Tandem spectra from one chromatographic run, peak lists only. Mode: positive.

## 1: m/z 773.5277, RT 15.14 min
Ion m/z;abundance
97.0559;35
115.0791;40
137.0604;42
147.1218;32
177.1123;33
184.0751;267
197.1335;39
203.0235;34
233.1697;50
263.2501;40
277.1763;45
283.1068;36
331.2611;44
397.2671;33
413.2052;34
493.2773;70
495.2898;193
496.3140;79
519.2941;107
520.3039;31
613.4372;40
732.4599;40
771.5494;42
773.5167;1000

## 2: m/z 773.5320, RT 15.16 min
Ion m/z;abundance
97.0672;44
109.0990;49
121.1012;46
137.0634;48
173.1304;64
184.0727;223
185.0823;40
243.0851;57
277.1779;74
295.1983;45
311.2591;93
335.2491;68
336.2575;42
357.2856;50
361.3008;57
415.2767;63
495.2397;82
495.2908;1000
496.2959;238
497.3059;74
519.2938;443
520.3021;187
521.3152;60
597.4861;41
613.4576;46
614.4568;46
731.4794;51
771.5623;87

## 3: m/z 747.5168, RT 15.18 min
Ion m/z;abundance
97.0280;37
121.1011;35
135.1168;56
171.1150;30
184.0723;61
185.0417;86
195.1336;31
203.0538;31
203.1806;32
239.2399;34
243.0847;66
307.2271;49
311.2619;54
313.2779;108
335.2514;58
357.2819;139
359.2851;29
469.2713;52
491.2603;1000
492.2626;223
493.2732;41
497.3080;514
498.3122;130
499.3067;52
575.4954;57
633.4522;59
709.3749;238
710.3862;48

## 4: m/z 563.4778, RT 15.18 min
Ion m/z;abundance
95.0869;73
107.0869;41
121.0982;39
133.1015;47
135.1183;84
147.1189;59
149.1341;49
159.1181;42
205.1960;54
215.1792;281
216.1865;51
233.1904;240
239.2420;41
257.2487;40
281.2957;162
282.2794;959
283.2847;89
299.3052;128
307.2281;314
308.2304;80
309.3278;124
310.2680;53
310.3101;1000
311.3154;120
313.2739;406
314.2726;69
327.3376;133
334.2429;77

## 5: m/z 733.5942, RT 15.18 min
Ion m/z;abundance
95.0866;67
109.1036;97
135.1188;122
149.1348;108
163.1484;115
175.1492;115
177.1670;99
181.1242;89
184.0752;987
185.0780;74
189.1656;67
195.1401;208
201.1620;60
203.1844;86
209.1595;53
211.1504;52
221.1525;92
229.1976;72
247.1749;76
249.1877;73
263.2043;104
339.2664;152
340.2659;73
341.2838;61
357.2785;1000
358.2829;226
359.2946;448
360.2969;113

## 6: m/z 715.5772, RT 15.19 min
Ion m/z;abundance
95.0868;114
135.1185;216
149.1316;230
163.1485;150
169.1259;108
175.1443;103
181.1254;105
184.0704;122
187.1507;88
189.1627;154
195.1396;334
203.1819;97
207.1396;113
221.1574;113
223.1689;146
235.1757;140
249.1871;101
263.2036;172
275.2074;176
277.2118;115
291.1925;88
339.2719;132
341.2823;131
357.2784;1000
358.2849;230
359.2955;700
360.2996;220
715.5717;88

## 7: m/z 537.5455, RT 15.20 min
Ion m/z;abundance
145.1030;12
237.1098;17
256.2595;14
281.2967;114
282.1664;14
282.2784;1000
283.2834;162
284.2888;22
299.3071;130
300.0641;11
300.3134;24

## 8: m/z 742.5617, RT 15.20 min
Ion m/z;abundance
95.0845;70
107.0889;120
109.1004;111
117.0671;71
121.1019;67
135.1209;98
163.1487;78
184.0749;68
191.1860;60
197.1382;61
205.1924;68
215.1767;239
233.1902;366
234.1957;123
307.1927;118
307.2247;495
308.2278;201
313.2739;1000
314.2780;305
339.2851;73
491.2531;116
503.4088;63
545.4556;104
546.4677;106
571.4785;165
572.4651;60
573.4860;72
633.4360;62

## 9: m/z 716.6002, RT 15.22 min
Ion m/z;abundance
107.0892;66
121.1038;75
135.1140;71
149.1384;90
159.1209;92
163.1478;108
165.1296;94
175.1484;77
177.1254;69
184.0725;119
191.1474;80
215.1866;68
217.1944;119
231.2089;70
241.1908;84
247.2412;105
265.2517;108
323.2740;339
324.2769;98
341.2870;402
342.2911;120
343.2909;75
357.2771;219
358.2794;77
359.2940;236
416.3162;1000
417.3194;198
507.4017;77

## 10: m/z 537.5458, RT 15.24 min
Ion m/z;abundance
281.2968;129
282.2805;1000
283.2372;10
283.2841;184
284.2854;22
299.3060;144
300.3091;27

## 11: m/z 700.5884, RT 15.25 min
Ion m/z;abundance
105.0709;22
121.1022;16
123.1193;20
169.0308;15
184.0743;73
252.2689;92
253.2742;26
256.2603;21
263.2383;24
264.2693;1000
265.2727;155
266.2812;32
282.2781;182
283.2841;71
322.2386;18
335.2008;15
502.5049;70
520.5109;60
521.5135;26
560.5245;23
571.4534;34
573.4807;37
574.4880;32
575.5029;24
682.5810;18
683.5695;24
697.5195;39
698.5272;23

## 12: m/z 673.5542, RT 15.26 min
Ion m/z;abundance
107.0877;96
109.1018;83
119.0864;118
135.1161;95
141.1304;199
142.1326;104
147.1176;95
161.1330;159
193.1590;87
201.1672;151
215.1832;95
217.2042;85
221.1514;122
243.2136;81
245.2322;188
253.2576;210
261.1866;183
263.2406;137
275.2016;101
281.2484;181
282.2526;98
299.2591;624
300.2551;112
311.2749;163
339.2692;217
340.2611;87
357.2799;1000
358.2860;222

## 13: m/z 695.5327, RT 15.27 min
Ion m/z;abundance
81.0768;41
95.0862;33
133.0641;34
159.1122;54
165.0935;37
169.1046;34
173.1341;32
190.9068;42
241.1885;31
253.1456;33
321.2386;440
322.2453;123
414.3074;31
571.4579;32
573.4720;32
573.5046;46
693.6256;31
695.5232;1000

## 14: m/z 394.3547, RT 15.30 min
Ion m/z;abundance
97.0665;157
134.0633;153
134.0977;1000
135.1071;224
235.0682;180
322.2538;557
323.2574;302
335.1463;159

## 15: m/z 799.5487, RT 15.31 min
Ion m/z;abundance
109.0999;47
111.0827;36
121.1044;66
127.0413;57
135.1179;48
145.0532;74
159.1111;35
184.0739;210
185.0423;78
237.0518;39
243.0864;53
261.2199;34
335.2632;56
336.2645;62
337.2763;125
499.3317;59
519.2936;865
520.2984;283
521.3093;1000
522.3109;387
523.3105;61
631.4830;33
797.5711;45
797.6207;32

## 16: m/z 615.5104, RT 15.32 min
Ion m/z;abundance
93.0734;277
95.0868;636
107.0867;364
109.1019;456
119.0860;320
121.1023;467
123.1156;294
133.1022;241
135.1208;479
147.1182;546
149.1337;487
159.1190;492
173.1348;364
175.1470;384
187.1469;434
189.1647;296
215.1863;257
243.2116;255
259.2110;391
261.2217;627
335.2611;941
337.2731;1000
371.3371;241
523.4547;351
541.4609;249
542.4569;241
597.4849;620
598.4921;376

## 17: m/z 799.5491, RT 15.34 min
Ion m/z;abundance
91.0410;34
184.0765;52
185.0439;59
243.0878;37
261.2217;54
335.2620;75
337.2749;125
338.2767;44
497.3059;38
519.2935;1000
520.2975;329
521.3087;943
522.3123;323
523.3107;54
637.4777;62

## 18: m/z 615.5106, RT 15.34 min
Ion m/z;abundance
93.0701;215
95.0869;313
109.1023;297
119.0879;209
121.1022;278
123.1174;230
133.1033;208
135.1169;372
145.1012;213
147.1172;278
149.1335;450
161.1323;321
163.1488;280
173.1334;225
175.1494;236
177.1647;235
187.1491;197
243.2124;199
259.2073;271
261.2228;794
335.2580;528
337.2759;1000
338.2770;180
357.3163;185
523.4552;351
541.4654;279
597.4882;548
598.4920;203

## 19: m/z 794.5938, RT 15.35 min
Ion m/z;abundance
91.0592;41
93.0683;46
95.0852;48
121.1022;39
123.1180;48
135.1163;79
150.1388;59
161.1357;90
175.1503;62
184.0742;91
243.2092;83
259.2047;62
261.2221;93
263.2392;42
281.2307;41
299.2344;39
317.2409;46
333.2430;46
335.2574;712
336.2608;203
337.2749;1000
338.2786;163
519.2917;166
521.3159;85
597.4916;138
598.4908;92
615.4870;130
616.5073;66

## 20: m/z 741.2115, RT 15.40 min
Ion m/z;abundance
149.0490;102
167.0571;680
168.0600;140
221.0882;135
223.0639;78
225.0417;257
239.0995;431
240.0883;97
262.2549;143
281.0534;121
285.0104;141
299.0619;1000
300.0630;324
301.0586;142
304.2625;148
306.2803;185
307.2793;84
337.2718;90
341.0181;112
344.9362;69
344.9714;168
355.0681;194
359.0310;546
360.0320;82
361.0240;94
415.0355;191
572.4706;81
629.4879;145

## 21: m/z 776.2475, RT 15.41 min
Ion m/z;abundance
149.0452;62
167.0575;81
223.0661;357
224.0646;75
225.0444;175
239.0955;51
267.0056;44
281.0526;62
285.0115;280
286.0131;66
297.0823;118
299.0627;640
300.0627;196
301.0603;78
303.0216;51
341.0164;64
355.0702;1000
356.0709;349
357.0706;126
359.0289;457
360.0285;139
361.0261;76
371.1010;250
372.1039;74
373.0824;98
429.0904;191
430.0863;101
445.1202;47

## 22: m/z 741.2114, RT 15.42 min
Ion m/z;abundance
147.0678;54
149.0461;142
167.0574;339
168.0585;40
221.0853;51
225.0445;242
239.0963;339
240.0996;79
241.0949;40
281.0510;161
282.0526;52
285.0097;106
299.0625;1000
300.0649;217
301.0597;87
304.2639;37
341.0210;68
344.9768;161
345.9773;42
355.0707;116
356.0692;60
359.0289;485
360.0288;148
361.0272;92
415.0372;197
416.0372;118
429.0906;54
430.0955;41

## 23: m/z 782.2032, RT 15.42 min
Ion m/z;abundance
86.1001;17
124.9997;12
184.0752;1000
185.0789;51
223.0662;12
224.0661;12
227.0419;10
285.0116;19
287.0089;13
299.0680;12
300.0642;17
301.0616;20
355.0695;26
356.0720;30
357.0699;46
358.0700;28
359.0300;13
360.0269;14
361.0253;30
362.0290;14

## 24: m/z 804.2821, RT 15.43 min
Ion m/z;abundance
104.1096;64
117.0917;81
146.9792;129
149.0438;56
184.0739;1000
237.1270;55
299.0608;133
300.0621;107
301.0598;57
355.0722;57
359.0256;71
360.0384;53
519.2944;53
621.4762;141
745.5082;67
746.4839;51
800.5385;70
801.5551;107

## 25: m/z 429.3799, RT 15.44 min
Ion m/z;abundance
137.0972;85
138.0997;43
144.0946;40
149.0988;116
150.1031;49
151.0729;44
163.1138;202
164.1192;61
165.0929;1000
166.0961;91
167.0585;44
175.1120;120
176.0854;46
177.0926;372
178.0972;66
179.1105;80
187.1165;56
188.1191;55
189.1311;49
191.1074;146
201.1258;68
203.1398;43
205.1245;254
219.1346;92
233.1581;80
261.1868;61
401.3460;44
429.3786;104

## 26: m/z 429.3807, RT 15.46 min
Ion m/z;abundance
135.0812;53
137.0976;64
139.0770;42
149.0973;139
159.1171;42
163.1137;178
165.0925;1000
166.0971;94
173.0948;40
173.1354;31
175.1142;82
177.0916;256
177.1263;38
178.0955;30
179.1064;41
187.1131;48
189.1282;45
191.1073;246
192.1118;34
201.1280;63
203.1106;29
204.1165;30
205.1242;217
206.1265;35
215.1451;31
219.1401;122
233.1542;62
247.1679;32

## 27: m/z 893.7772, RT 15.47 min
Ion m/z;abundance
149.0980;28
163.1137;51
165.0936;334
166.0935;26
167.0941;11
175.1096;12
177.0933;14
187.1212;14
191.1059;38
201.1287;26
205.1245;48
215.1460;11
219.1403;55
233.1570;45
247.1720;20
261.1881;10
275.1992;25
289.2166;15
303.2274;22
317.2455;39
359.2910;12
373.3054;10
401.3417;19
411.3701;16
429.3726;1000
430.3758;260
431.3739;49

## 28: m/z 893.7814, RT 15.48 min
Ion m/z;abundance
163.1130;80
164.1146;12
165.0921;291
166.1002;31
177.0936;19
191.1108;41
201.1267;22
205.1249;64
215.1423;14
219.1407;35
229.1604;14
233.1563;26
247.1683;28
261.1939;13
275.2052;11
289.2243;12
303.2395;13
317.2505;13
332.2715;12
345.2746;13
359.2996;16
373.3118;17
401.3499;17
411.3602;27
429.3727;1000
430.3748;290
431.3818;35

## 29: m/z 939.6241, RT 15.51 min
Ion m/z;abundance
111.1140;662
347.0855;471
659.3616;1000
660.3637;582
683.3563;773
777.5798;482

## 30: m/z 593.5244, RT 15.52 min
Ion m/z;abundance
79.0544;30
81.0696;61
85.1007;37
95.0870;69
96.0939;30
109.1062;86
121.1034;31
123.1216;49
159.1388;40
161.1295;70
163.1481;30
175.1468;56
177.1693;49
239.2375;90
240.2399;33
245.2264;99
257.2520;117
263.2386;217
264.2404;30
275.2589;38
313.2738;1000
314.2805;188
337.2747;673
338.2779;210
575.4992;252
576.5040;73

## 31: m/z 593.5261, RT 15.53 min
Ion m/z;abundance
93.0710;38
95.0871;55
105.0695;38
107.0878;60
109.1015;58
121.1041;68
123.1200;82
133.1009;72
135.1160;57
137.1352;57
147.1211;54
161.1349;79
164.1544;38
167.1432;37
175.1524;65
181.1570;35
189.1647;35
239.2361;134
245.2258;105
257.2483;96
263.2377;148
313.2749;1000
314.2788;177
315.2725;35
337.2741;579
338.2815;183
575.5052;148
576.5054;98

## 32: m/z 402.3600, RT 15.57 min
Ion m/z;abundance
99.1045;32
108.0606;39
115.9654;41
121.0689;45
133.9757;44
136.0536;245
137.0614;1000
138.0672;283
150.0694;140
151.0789;46
163.0599;34
163.0835;112
177.0943;697
178.0961;97
191.0962;32
254.9294;38

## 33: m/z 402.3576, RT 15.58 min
Ion m/z;abundance
108.0599;56
109.0648;72
121.0683;27
123.0453;26
124.0545;63
136.0542;333
137.0614;1000
138.0676;381
139.0684;28
149.0616;44
149.0995;70
150.0658;162
151.0701;72
163.0768;79
175.1097;24
177.0921;1000
178.0960;165
191.1071;111
192.1122;25
206.1299;30
313.0222;25

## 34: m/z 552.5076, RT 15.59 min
Ion m/z;abundance
94.0679;28
95.0801;62
96.0824;48
105.0703;31
109.0608;28
135.1194;34
147.1204;52
158.0367;39
191.1851;26
195.2100;28
207.2142;35
220.2064;26
233.2015;32
245.2347;31
250.2540;314
251.2554;38
262.2539;1000
263.2531;236
264.2646;26
272.2701;29
280.2645;139
299.2592;28
350.2979;26
423.2542;28
424.3332;46
516.4832;32
550.6182;31

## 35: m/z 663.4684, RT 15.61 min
Ion m/z;abundance
147.1195;22
149.1313;10
213.1645;12
327.0745;31
363.1720;21
383.1412;96
384.1449;29
421.2695;33
422.2704;10
439.1451;19
439.2032;442
440.2072;119
441.2127;15
495.2652;1000
496.2680;308
497.2693;52
498.2722;11
551.3286;469
552.3322;153
553.3303;21
576.4562;24
577.4695;14
607.2981;11
607.3898;195
608.3928;87
661.4914;10

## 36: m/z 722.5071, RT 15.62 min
Ion m/z;abundance
148.9983;51
215.1790;31
337.2675;23
384.1515;30
439.1354;26
439.1970;195
440.2088;62
441.2032;22
495.1915;34
495.2653;1000
496.1910;23
496.2698;451
497.2755;49
507.4244;27
551.3310;958
552.3331;399
553.3414;70
597.4828;39
598.4849;34
607.3085;27
607.3920;884
608.3923;332
609.3969;73
663.4532;351
664.4534;158
665.4528;46
685.4380;269
720.4297;30

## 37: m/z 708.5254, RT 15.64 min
Ion m/z;abundance
81.0715;56
109.1036;90
134.9829;228
149.1323;52
184.0755;77
383.1357;68
439.2060;147
454.2977;80
495.2631;1000
496.2651;316
497.2733;70
551.3295;846
552.3307;304
553.3341;116
573.4690;63
593.4532;81
594.4591;63
595.4759;124
597.4818;235
598.4814;66
599.4860;67
607.3947;558
608.3898;385
609.3901;60
663.4537;374
664.4551;207
705.4514;62
706.4366;58

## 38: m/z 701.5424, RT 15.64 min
Ion m/z;abundance
105.0698;67
133.1025;71
135.1225;53
165.1310;60
183.0518;63
184.0742;176
202.2467;55
239.2339;57
261.2253;58
277.1408;54
323.2569;111
401.2661;1000
402.2638;219
417.2629;70
419.2757;80
571.4709;145
572.4703;118
573.4822;77
575.4977;128
576.5121;58
589.4364;74
593.4478;125
641.5059;80
642.5077;62
699.5181;59

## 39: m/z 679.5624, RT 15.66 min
Ion m/z;abundance
107.0518;163
109.1025;157
113.0616;454
133.1009;107
135.1180;149
139.0765;130
147.1136;96
159.1185;128
163.1539;98
183.1419;103
187.1501;111
189.1276;93
219.2105;243
283.2475;100
301.2538;1000
302.2506;164
311.2575;111
319.2611;256
320.2640;109
439.2016;274
495.2673;799
496.2635;463
551.3274;801
552.3367;353
571.4615;108
607.3901;405
608.3954;304
663.4428;193

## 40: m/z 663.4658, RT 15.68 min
Ion m/z;abundance
307.1097;13
327.0786;18
383.1411;105
384.1469;17
439.2034;392
440.2064;83
495.2653;1000
496.2688;308
497.2731;48
551.3273;518
552.3305;181
553.3362;39
607.3888;210
608.3938;88
609.3972;17
663.4573;53

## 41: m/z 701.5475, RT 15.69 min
Ion m/z;abundance
81.0691;10
121.1033;14
125.0227;31
137.0604;12
184.0742;13
195.0996;14
231.2041;11
301.2523;18
321.2382;16
323.2198;11
323.2558;93
324.2455;10
324.2654;15
401.1714;19
401.2674;1000
402.2697;276
403.2722;15
495.2585;15
552.3204;11
571.4709;20
573.4729;18
575.4954;14
593.4448;16
599.5035;47
600.5021;21
607.3797;17
641.5117;19
699.5280;36

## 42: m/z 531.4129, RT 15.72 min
Ion m/z;abundance
109.1052;56
119.0835;62
135.0840;52
147.0789;46
149.0971;100
164.0826;234
165.0926;1000
166.0947;132
205.1218;66
250.2517;40
251.1139;41
257.2742;54
262.2547;165
265.1037;224
266.1072;49
272.2504;41
430.3801;355
431.3875;230
432.3808;40
510.4889;42

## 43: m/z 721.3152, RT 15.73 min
Ion m/z;abundance
131.0815;17
134.9825;28
148.9954;46
173.1242;15
193.0131;15
337.2710;19
383.1461;29
439.2051;275
440.2060;57
495.2661;1000
496.2690;281
497.2590;23
507.4041;26
508.4064;23
551.2064;19
551.3270;753
552.3339;234
553.3343;67
553.3893;186
554.3859;64
555.3965;17
575.4863;14
607.3008;38
607.3909;615
608.3984;195
609.3948;21
663.4503;234
664.4622;160

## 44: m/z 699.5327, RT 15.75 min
Ion m/z;abundance
87.0333;35
117.0931;44
125.0196;55
147.1185;49
175.1291;50
217.1795;32
243.2130;38
315.2091;31
321.2369;438
322.2422;78
323.2505;43
401.1702;39
401.2047;56
401.2661;1000
402.2689;275
409.7147;31
571.4881;46
573.4875;68
574.4808;45
597.4858;35
621.4682;49
640.4898;32
641.4899;44
697.4999;49

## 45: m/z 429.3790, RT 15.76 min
Ion m/z;abundance
135.0809;85
137.0967;60
139.0757;39
149.0986;90
151.0777;140
159.1176;43
163.1131;184
164.0856;41
165.0638;57
165.0933;1000
166.0927;87
167.0718;222
173.1265;41
177.0915;98
177.1256;68
178.0903;45
187.1117;74
189.0888;58
191.1060;246
191.1399;45
199.1185;43
203.1055;45
205.1288;125
207.0960;65
217.1260;52
219.1382;107
233.1575;60
429.3727;42

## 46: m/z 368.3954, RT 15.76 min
Ion m/z;abundance
123.0843;244
130.1591;579
131.1638;170
175.0012;207
178.0605;164
181.0782;181
228.1233;162
256.2652;248
312.3260;1000

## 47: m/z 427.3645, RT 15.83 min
Ion m/z;abundance
109.1017;59
121.0656;37
137.0921;75
149.0959;161
153.0939;58
159.1225;35
163.0793;35
163.1122;61
164.0814;36
165.0029;36
165.0922;1000
166.0959;41
172.0901;34
175.1098;48
177.0950;86
179.1032;42
187.1552;40
191.1084;81
201.1262;93
205.1218;105
219.1407;72
296.1606;45
315.1174;34
359.2960;38

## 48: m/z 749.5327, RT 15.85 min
Ion m/z;abundance
91.0386;162
95.0901;134
97.1020;141
133.0954;133
184.0703;131
206.0694;155
231.1794;171
249.0804;133
277.1843;146
309.2470;259
310.2589;136
313.2722;152
314.2931;159
493.2703;1000
494.2739;317
497.2994;278
575.4960;296
577.5034;139
578.5074;286
589.4462;139
637.4932;126
709.3712;404
711.3943;180

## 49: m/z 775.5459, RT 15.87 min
Ion m/z;abundance
83.0185;51
117.0910;47
135.1138;51
145.0458;42
175.1363;58
184.0727;73
233.1796;54
235.1427;50
264.2394;46
299.0600;71
311.2597;54
338.2381;40
342.2877;42
401.2646;202
495.2959;158
496.2964;65
521.3111;76
522.3073;52
775.5345;1000

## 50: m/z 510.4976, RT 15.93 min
Ion m/z;abundance
196.2068;100
208.2061;828
209.2091;174
224.2249;64
226.2126;118
228.2377;63
236.2405;1000
237.2436;248
252.2735;82
254.2472;305
256.2653;78
264.2227;72
264.2724;630
265.2717;67
282.2795;258
283.2715;59
284.2981;60
343.2169;48
476.4490;50

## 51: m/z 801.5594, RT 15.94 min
Ion m/z;abundance
99.0852;50
109.1025;44
117.0932;52
209.0570;45
215.1740;41
335.2634;80
339.2750;52
519.2865;48
521.3055;269
522.3041;101
799.5864;47
801.5480;1000

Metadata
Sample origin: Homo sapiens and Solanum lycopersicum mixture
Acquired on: maXis
Preparation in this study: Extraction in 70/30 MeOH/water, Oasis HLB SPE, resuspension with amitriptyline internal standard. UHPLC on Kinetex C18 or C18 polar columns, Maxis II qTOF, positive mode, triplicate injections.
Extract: 70/30 methanol/water, SPE Oasis HLB
Material: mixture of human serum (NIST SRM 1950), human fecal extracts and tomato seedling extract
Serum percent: 20
Study: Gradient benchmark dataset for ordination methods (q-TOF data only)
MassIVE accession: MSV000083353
